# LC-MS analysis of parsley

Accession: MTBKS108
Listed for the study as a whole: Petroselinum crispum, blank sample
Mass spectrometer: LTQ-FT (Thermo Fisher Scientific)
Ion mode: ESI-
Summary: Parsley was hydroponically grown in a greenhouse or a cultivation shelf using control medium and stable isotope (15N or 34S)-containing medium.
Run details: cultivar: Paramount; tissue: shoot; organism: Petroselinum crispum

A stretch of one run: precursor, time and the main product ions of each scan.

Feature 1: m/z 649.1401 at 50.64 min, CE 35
434.1176 ... 10
453.3574 ... 8
454.2223 ... 8
471.7496 ... 37
472.4985 ... 77
473.4863 ... 100
498.1260 ... 8
517.4291 ... 10
519.1013 ... 7
521.4756 ... 8
524.4566 ... 7
533.4962 ... 7
543.4937 ... 9
572.2369 ... 16
573.6479 ... 15
586.9860 ... 35
588.5051 ... 16
589.3544 ... 13
598.5944 ... 8
605.1867 ... 18
613.3707 ... 17
615.2680 ... 10
616.4025 ... 90
617.2246 ... 39
618.2572 ... 30
620.9179 ... 7
630.3719 ... 53
631.3519 ... 80

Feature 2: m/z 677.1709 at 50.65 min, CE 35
600.3396 ... 10
601.4478 ... 3
617.2933 ... 7
633.2335 ... 100
635.1293 ... 3
644.2534 ... 26
645.3799 ... 6

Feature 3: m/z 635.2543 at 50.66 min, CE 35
299.2012 ... 5
491.3723 ... 100
533.3017 ... 59
573.3116 ... 11
575.2562 ... 2

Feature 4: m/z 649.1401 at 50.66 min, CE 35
299.2293 ... 11
329.3253 ... 7
411.2463 ... 6
454.2805 ... 8
463.1723 ... 5
471.4120 ... 43
472.3033 ... 58
473.4658 ... 88
487.5099 ... 19
499.1082 ... 5
503.2383 ... 6
517.2768 ... 6
521.0368 ... 8
554.7801 ... 8
571.7010 ... 12
572.4949 ... 17
573.4742 ... 11
588.3690 ... 12
589.3492 ... 25
598.4934 ... 15
605.3447 ... 17
606.3259 ... 9
607.2993 ... 5
616.3174 ... 100
617.3566 ... 5
618.1679 ... 11
630.3652 ... 51
631.4626 ... 75

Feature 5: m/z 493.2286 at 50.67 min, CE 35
156.8373 ... 12
160.9734 ... 16
173.0358 ... 3
174.9788 ... 24
251.1297 ... 4
313.2465 ... 4
317.3227 ... 38
373.3143 ... 4
375.3672 ... 8
413.3456 ... 6
431.2947 ... 4
433.3838 ... 40
447.2888 ... 83
457.3417 ... 6
475.3293 ... 100

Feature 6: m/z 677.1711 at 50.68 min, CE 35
600.3423 ... 11
601.4395 ... 4
617.2354 ... 5
633.2543 ... 100
635.2719 ... 3
644.2624 ... 24
645.3754 ... 7

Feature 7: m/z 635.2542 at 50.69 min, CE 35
299.2214 ... 4
459.3382 ... 2
491.2864 ... 100
533.2979 ... 57
573.4187 ... 12
575.2359 ... 2
593.1656 ... 2

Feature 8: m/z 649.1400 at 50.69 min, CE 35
299.1649 ... 3
417.2293 ... 2
462.5473 ... 2
464.3638 ... 3
471.3993 ... 19
472.3691 ... 29
473.4388 ... 27
503.1872 ... 3
505.5732 ... 4
506.2513 ... 3
508.4394 ... 2
524.1991 ... 5
542.4842 ... 5
569.2576 ... 3
572.2078 ... 5
573.3748 ... 8
586.2430 ... 4
587.6508 ... 4
598.3077 ... 3
599.2770 ... 3
604.6445 ... 3
605.3780 ... 9
612.5882 ... 2
616.1883 ... 100
617.1843 ... 10
618.5399 ... 10
630.3134 ... 35
631.3458 ... 37

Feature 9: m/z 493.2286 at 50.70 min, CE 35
156.8311 ... 7
161.0366 ... 9
172.9240 ... 3
174.9707 ... 25
251.2098 ... 3
299.1628 ... 4
317.2839 ... 40
375.4584 ... 13
387.3639 ... 5
413.4189 ... 2
431.3385 ... 16
433.4064 ... 49
447.1970 ... 100
447.9095 ... 5
449.4197 ... 6
457.1882 ... 20
475.2557 ... 77

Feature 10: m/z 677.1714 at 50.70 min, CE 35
599.7972 ... 3
600.4072 ... 17
601.4410 ... 4
617.3162 ... 5
633.2548 ... 100
635.1390 ... 3
644.2625 ... 41
645.2626 ... 9

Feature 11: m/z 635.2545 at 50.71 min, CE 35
299.2209 ... 6
491.2846 ... 100
533.4118 ... 53
573.4260 ... 11
575.3089 ... 2

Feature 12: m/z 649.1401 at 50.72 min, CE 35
463.4332 ... 4
471.4760 ... 5
472.5026 ... 17
473.3267 ... 41
487.5461 ... 4
503.4776 ... 6
505.8149 ... 4
520.4493 ... 5
529.3994 ... 3
542.4600 ... 5
543.4188 ... 3
546.8309 ... 6
554.3992 ... 3
572.3985 ... 15
573.4636 ... 6
586.3652 ... 4
588.7621 ... 18
598.4180 ... 7
604.6678 ... 4
605.4094 ... 15
606.9758 ... 9
612.5051 ... 7
613.4456 ... 6
616.2821 ... 100
617.2587 ... 25
618.5659 ... 7
630.2425 ... 39
631.2708 ... 65

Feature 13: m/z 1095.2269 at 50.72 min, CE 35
431.4528 ... 9
477.3812 ... 12
503.2166 ... 11
563.0635 ... 45
613.2500 ... 14
663.6246 ... 19
681.3227 ... 22
722.2906 ... 15
728.3893 ... 14
738.5535 ... 20
745.2742 ... 51
788.2740 ... 33
807.2880 ... 42
887.4089 ... 25
888.9835 ... 9
906.8431 ... 19
918.6251 ... 25
919.6599 ... 57
921.6855 ... 24
1001.1906 ... 19
1009.4006 ... 20
1034.3350 ... 21
1049.3698 ... 14
1050.5662 ... 52
1051.7068 ... 40
1067.5033 ... 28
1076.2549 ... 26
1077.3420 ... 100

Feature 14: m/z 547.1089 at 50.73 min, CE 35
239.1500 ... 6
251.1203 ... 10
268.0841 ... 6
269.1166 ... 49
270.0150 ... 25
271.0435 ... 19
281.3205 ... 17
299.1962 ... 31
301.1754 ... 11
313.1514 ... 14
314.3410 ... 8
325.0908 ... 10
338.3717 ... 12
339.0966 ... 14
342.1625 ... 10
385.1708 ... 22
399.4465 ... 28
414.3412 ... 100
415.3143 ... 30
427.2206 ... 40
443.1281 ... 13
455.5555 ... 8
485.6554 ... 16
502.2495 ... 12
502.9442 ... 15
511.7288 ... 15
526.2947 ... 7
529.6096 ... 35

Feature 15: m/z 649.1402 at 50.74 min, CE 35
471.2015 ... 12
472.3639 ... 45
473.4042 ... 74
487.5139 ... 9
489.3453 ... 8
491.0513 ... 5
503.3926 ... 17
510.3320 ... 4
521.3893 ... 10
531.4641 ... 5
542.1357 ... 7
568.3095 ... 7
572.1614 ... 25
573.4777 ... 10
585.3226 ... 4
586.7190 ... 13
589.4089 ... 8
598.6254 ... 7
605.2123 ... 22
606.5309 ... 6
607.3378 ... 16
615.2361 ... 5
616.4526 ... 100
617.3318 ... 14
618.3144 ... 8
630.3282 ... 42
631.0825 ... 19
631.7094 ... 15

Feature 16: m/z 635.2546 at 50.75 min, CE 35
299.1193 ... 10
491.2659 ... 100
533.3654 ... 56
573.3468 ... 10
575.2256 ... 4
593.1382 ... 3

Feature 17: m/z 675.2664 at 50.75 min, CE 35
599.3448 ... 54
631.2899 ... 2
643.2711 ... 100

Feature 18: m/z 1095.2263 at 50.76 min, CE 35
361.2459 ... 10
418.2486 ... 23
503.2991 ... 14
545.3585 ... 19
607.4333 ... 20
637.5029 ... 13
662.6393 ... 6
680.8352 ... 5
727.5443 ... 9
728.2058 ... 6
746.4778 ... 24
807.3522 ... 7
871.5428 ... 10
901.5739 ... 12
912.8170 ... 21
919.4912 ... 65
933.5405 ... 16
945.2623 ... 10
954.4838 ... 13
1003.6631 ... 23
1009.2373 ... 13
1019.3247 ... 7
1033.6525 ... 11
1051.6719 ... 5
1053.5896 ... 6
1059.2485 ... 19
1067.4795 ... 6
1077.2577 ... 100

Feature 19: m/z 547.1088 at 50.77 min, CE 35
193.0269 ... 6
198.9887 ... 100
203.1140 ... 4
241.1933 ... 73
268.8636 ... 53
271.2418 ... 24
275.1725 ... 9
283.2278 ... 23
289.3384 ... 7
295.2151 ... 6
310.9994 ... 9
325.2763 ... 12
335.8047 ... 5
343.3861 ... 3
399.1795 ... 5
403.2589 ... 6
412.3382 ... 8
414.2913 ... 45
427.3049 ... 20
430.0695 ... 5
459.5508 ... 6
469.2844 ... 4
473.5156 ... 12
486.5663 ... 15
501.1275 ... 7
503.4230 ... 22
529.5620 ... 25
538.9786 ... 26

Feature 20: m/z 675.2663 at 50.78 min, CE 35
599.3753 ... 58
643.2951 ... 100

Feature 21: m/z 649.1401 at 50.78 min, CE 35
284.9403 ... 3
434.8327 ... 2
471.3918 ... 10
472.2413 ... 19
473.3494 ... 28
486.9612 ... 7
490.5656 ... 9
503.2877 ... 2
508.1469 ... 5
517.3463 ... 2
521.3681 ... 5
522.6688 ... 3
542.2088 ... 2
570.4017 ... 3
572.4820 ... 11
573.7084 ... 3
586.3669 ... 2
587.4000 ... 8
589.6789 ... 3
598.2636 ... 3
603.4168 ... 2
604.9997 ... 13
607.4796 ... 8
616.4314 ... 100
617.4550 ... 7
618.4047 ... 26
630.2068 ... 34
631.3232 ... 16

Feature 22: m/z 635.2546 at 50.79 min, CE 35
284.0698 ... 3
299.0965 ... 16
491.3710 ... 100
533.2867 ... 57
573.2878 ... 16
575.3553 ... 5
593.2597 ... 5
617.3391 ... 2

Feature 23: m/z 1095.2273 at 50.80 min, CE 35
311.2280 ... 9
388.3126 ... 9
477.5049 ... 14
517.4413 ... 9
585.1357 ... 20
604.8937 ... 8
641.7370 ... 10
662.1719 ... 23
681.4948 ... 70
697.3958 ... 8
728.2423 ... 17
747.4615 ... 27
751.4066 ... 26
768.5927 ... 18
806.9846 ... 9
825.4539 ... 16
889.4412 ... 25
890.3959 ... 29
900.7753 ... 16
918.8484 ... 73
919.8202 ... 16
955.6779 ... 32
975.7838 ... 20
1035.7428 ... 26
1051.4788 ... 72
1067.5845 ... 28
1076.2710 ... 37
1077.4414 ... 100

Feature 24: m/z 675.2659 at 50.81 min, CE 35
599.3564 ... 56
643.2706 ... 100

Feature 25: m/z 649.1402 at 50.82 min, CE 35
471.4669 ... 10
472.3928 ... 7
473.3559 ... 32
503.3737 ... 2
505.5562 ... 3
521.3957 ... 2
542.3984 ... 6
544.4328 ... 2
569.0934 ... 3
571.3612 ... 3
572.3882 ... 13
586.4034 ... 3
588.1396 ... 3
589.3732 ... 3
598.2512 ... 7
604.4431 ... 4
605.3648 ... 7
607.3614 ... 7
615.1845 ... 3
616.3434 ... 100
617.6621 ... 12
618.4940 ... 12
619.1891 ... 2
630.2888 ... 39
631.3987 ... 15

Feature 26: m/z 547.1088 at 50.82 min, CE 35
199.0164 ... 95
203.1094 ... 18
213.0120 ... 12
220.9540 ... 7
241.1391 ... 100
253.1548 ... 19
263.0816 ... 27
269.1855 ... 14
295.0164 ... 8
299.2675 ... 18
325.2296 ... 36
369.2187 ... 6
378.6673 ... 13
385.2335 ... 7
400.1603 ... 13
413.9148 ... 30
414.8934 ... 11
415.4985 ... 7
427.2649 ... 13
433.1702 ... 8
458.9822 ... 7
487.2695 ... 20
501.1254 ... 13
502.4803 ... 13
503.2866 ... 45
505.2907 ... 31
528.9251 ... 23
533.2259 ... 13

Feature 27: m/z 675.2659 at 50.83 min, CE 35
599.3828 ... 45
600.3547 ... 55
643.2956 ... 95
644.3360 ... 100

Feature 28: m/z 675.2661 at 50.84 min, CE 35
599.3607 ... 55
643.2600 ... 100

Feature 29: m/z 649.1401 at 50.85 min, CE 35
268.8570 ... 3
293.2405 ... 3
454.7119 ... 6
455.3954 ... 4
471.4066 ... 12
472.4128 ... 38
473.3658 ... 53
485.2836 ... 3
486.6896 ... 3
491.2062 ... 4
503.3264 ... 4
504.2742 ... 3
542.4802 ... 8
571.2104 ... 6
572.3481 ... 20
584.6931 ... 4
586.4543 ... 6
587.2062 ... 6
588.3206 ... 4
589.4682 ... 3
598.4530 ... 10
607.3250 ... 6
612.6950 ... 5
616.2888 ... 100
618.3929 ... 31
630.3942 ... 30
631.4024 ... 36
639.8428 ... 4

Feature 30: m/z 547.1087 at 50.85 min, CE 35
155.0811 ... 6
163.1098 ... 6
181.0845 ... 3
199.1172 ... 100
203.2283 ... 4
213.0115 ... 8
241.0805 ... 90
253.2082 ... 5
263.0325 ... 12
269.1249 ... 5
270.0554 ... 4
283.1447 ... 11
283.9857 ... 3
295.2929 ... 4
299.0558 ... 9
307.2522 ... 4
325.2721 ... 44
380.2175 ... 3
385.1666 ... 22
414.3452 ... 7
427.1340 ... 6
459.1443 ... 4
469.2767 ... 3
486.0941 ... 3
487.2404 ... 9
503.1147 ... 13
511.2301 ... 5
529.3645 ... 19

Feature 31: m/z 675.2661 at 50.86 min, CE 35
599.3788 ... 47
600.3758 ... 34
643.3083 ... 100
644.2919 ... 65

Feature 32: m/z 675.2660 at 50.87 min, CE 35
599.3354 ... 56
643.2686 ... 100

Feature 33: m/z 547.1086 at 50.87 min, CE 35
155.1283 ... 2
169.1741 ... 5
199.0803 ... 66
203.0539 ... 5
213.0864 ... 3
241.0623 ... 100
253.2492 ... 6
263.1850 ... 11
268.9852 ... 4
299.1826 ... 39
306.9804 ... 16
325.2031 ... 24
372.3651 ... 3
385.2250 ... 21
403.4199 ... 7
427.2394 ... 24
444.8480 ... 3
459.3348 ... 3
467.5046 ... 3
469.1402 ... 4
487.1751 ... 7
503.0340 ... 85
506.6790 ... 2
529.3951 ... 9

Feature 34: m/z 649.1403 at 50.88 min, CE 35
293.3243 ... 3
455.4031 ... 6
471.4104 ... 4
472.3730 ... 36
473.3971 ... 47
487.3998 ... 3
488.2958 ... 2
505.3062 ... 3
521.3411 ... 3
527.4351 ... 3
545.2612 ... 3
572.1246 ... 8
586.2217 ... 4
587.3912 ... 9
588.5326 ... 16
589.4067 ... 7
598.1406 ... 4
605.2711 ... 5
607.2863 ... 5
612.4893 ... 7
615.1524 ... 4
616.3663 ... 100
617.6208 ... 5
618.5530 ... 10
630.4546 ... 45
631.4588 ... 27

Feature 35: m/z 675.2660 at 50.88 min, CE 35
599.3899 ... 46
600.3635 ... 27
643.2715 ... 100
644.2818 ... 51

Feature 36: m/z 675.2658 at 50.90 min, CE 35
599.3293 ... 49
643.2881 ... 100

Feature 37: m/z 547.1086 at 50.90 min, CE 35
155.0782 ... 6
169.1895 ... 3
181.0491 ... 4
199.0829 ... 45
203.1241 ... 5
241.1447 ... 46
253.1900 ... 12
263.1257 ... 9
269.2322 ... 2
283.1936 ... 4
295.2355 ... 2
299.1177 ... 69
307.0789 ... 8
325.1044 ... 25
385.2802 ... 16
403.2173 ... 5
427.2950 ... 10
469.0554 ... 5
487.1008 ... 9
503.0030 ... 100
504.9938 ... 2
511.5989 ... 2
529.1622 ... 5

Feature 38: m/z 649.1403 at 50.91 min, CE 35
376.2215 ... 11
441.4561 ... 5
449.4569 ... 7
471.4042 ... 31
472.4337 ... 87
473.4476 ... 100
485.4668 ... 5
490.4244 ... 6
492.4868 ... 6
521.5484 ... 9
531.4919 ... 6
534.0540 ... 6
568.4117 ... 9
573.3339 ... 8
587.1123 ... 29
588.2442 ... 6
589.3876 ... 23
598.6212 ... 14
599.5656 ... 12
605.1515 ... 32
606.3922 ... 5
607.3549 ... 29
613.3646 ... 45
616.4513 ... 87
617.4005 ... 16
618.3416 ... 6
630.4023 ... 85
631.3602 ... 70

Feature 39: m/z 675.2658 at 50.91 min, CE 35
599.3782 ... 47
600.3846 ... 53
643.3189 ... 100
644.3069 ... 93

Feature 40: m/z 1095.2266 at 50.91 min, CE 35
547.6838 ... 9
555.4425 ... 5
564.3065 ... 26
661.4761 ... 10
681.4667 ... 12
699.3806 ... 4
704.4448 ... 12
870.3727 ... 9
917.5856 ... 11
919.4866 ... 100
929.5134 ... 5
932.7987 ... 14
975.2062 ... 25
1035.2272 ... 5
1051.4747 ... 11
1077.1417 ... 54

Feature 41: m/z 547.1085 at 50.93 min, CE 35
155.0779 ... 5
199.0608 ... 19
241.1692 ... 27
253.1105 ... 8
263.0417 ... 4
299.1871 ... 55
325.1491 ... 18
385.2479 ... 5
403.2091 ... 2
427.2415 ... 6
487.2620 ... 6
503.1078 ... 100
511.3194 ... 3

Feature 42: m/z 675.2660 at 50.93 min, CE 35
599.3969 ... 53
643.2740 ... 100

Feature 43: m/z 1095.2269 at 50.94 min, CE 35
478.5750 ... 27
486.3372 ... 19
503.1271 ... 16
504.5404 ... 4
680.4733 ... 22
730.3235 ... 20
779.1301 ... 21
831.1096 ... 21
863.6721 ... 10
919.3766 ... 100
957.7603 ... 6
1051.4309 ... 25
1077.0369 ... 84
1077.7644 ... 4

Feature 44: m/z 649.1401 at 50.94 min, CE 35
454.4681 ... 11
455.3403 ... 4
471.6733 ... 39
472.4153 ... 74
473.3975 ... 100
474.0309 ... 10
490.3369 ... 6
491.4413 ... 5
504.8745 ... 5
505.6536 ... 11
517.5285 ... 5
559.5943 ... 6
572.4268 ... 6
575.4828 ... 6
586.6901 ... 22
587.5354 ... 4
588.2615 ... 7
589.3849 ... 8
598.2851 ... 4
603.3857 ... 7
605.2394 ... 12
607.2547 ... 4
612.5150 ... 5
613.3117 ... 8
616.2271 ... 90
621.3715 ... 4
630.2681 ... 55
631.4637 ... 54

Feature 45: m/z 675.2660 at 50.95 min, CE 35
599.3371 ... 36
600.3799 ... 56
643.3153 ... 83
644.2780 ... 100

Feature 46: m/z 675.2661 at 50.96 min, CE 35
599.3183 ... 54
643.3512 ... 100

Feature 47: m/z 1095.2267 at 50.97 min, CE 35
417.4652 ... 58
531.5225 ... 13
545.4891 ... 46
788.4451 ... 17
915.5464 ... 24
919.4874 ... 100
957.6676 ... 13
1009.3857 ... 38
1031.5444 ... 31
1035.6110 ... 40
1051.4841 ... 14
1067.2454 ... 47
1077.6605 ... 55

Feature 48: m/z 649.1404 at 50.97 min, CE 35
293.2445 ... 5
311.1247 ... 8
313.2831 ... 5
411.3015 ... 3
463.1370 ... 9
471.5597 ... 42
472.3386 ... 100
473.4089 ... 56
480.4205 ... 4
485.0605 ... 4
490.4984 ... 4
503.2105 ... 8
505.3728 ... 4
517.6267 ... 10
569.7156 ... 4
586.2956 ... 14
588.1945 ... 8
589.4784 ... 14
598.2575 ... 4
604.3297 ... 6
605.3175 ... 7
606.5954 ... 7
607.5205 ... 7
612.3857 ... 8
616.2659 ... 22
618.6849 ... 6
630.3488 ... 81
631.3731 ... 68

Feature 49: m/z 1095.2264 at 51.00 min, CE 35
438.2440 ... 33
545.3580 ... 13
564.1852 ... 31
739.3822 ... 14
768.3436 ... 14
919.5103 ... 100
1035.1813 ... 23
1051.2836 ... 8
1077.0439 ... 71

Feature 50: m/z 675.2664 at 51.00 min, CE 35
599.4156 ... 54
643.2758 ... 100

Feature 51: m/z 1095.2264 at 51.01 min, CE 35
403.3672 ... 5
503.0349 ... 30
503.6998 ... 12
546.8530 ... 100
547.4683 ... 28
548.0754 ... 3
583.6337 ... 3
730.5585 ... 5
763.1261 ... 7
772.5974 ... 5
792.9142 ... 4
797.3151 ... 8
801.3159 ... 8
898.1879 ... 8
919.5717 ... 41
920.5265 ... 21
930.5421 ... 4
939.2856 ... 4
958.2935 ... 9
972.4795 ... 8
978.5106 ... 3
1010.6379 ... 4
1051.3811 ... 46
1052.2803 ... 23
1057.4006 ... 4
1068.5590 ... 6
1077.1464 ... 4
1078.2383 ... 21
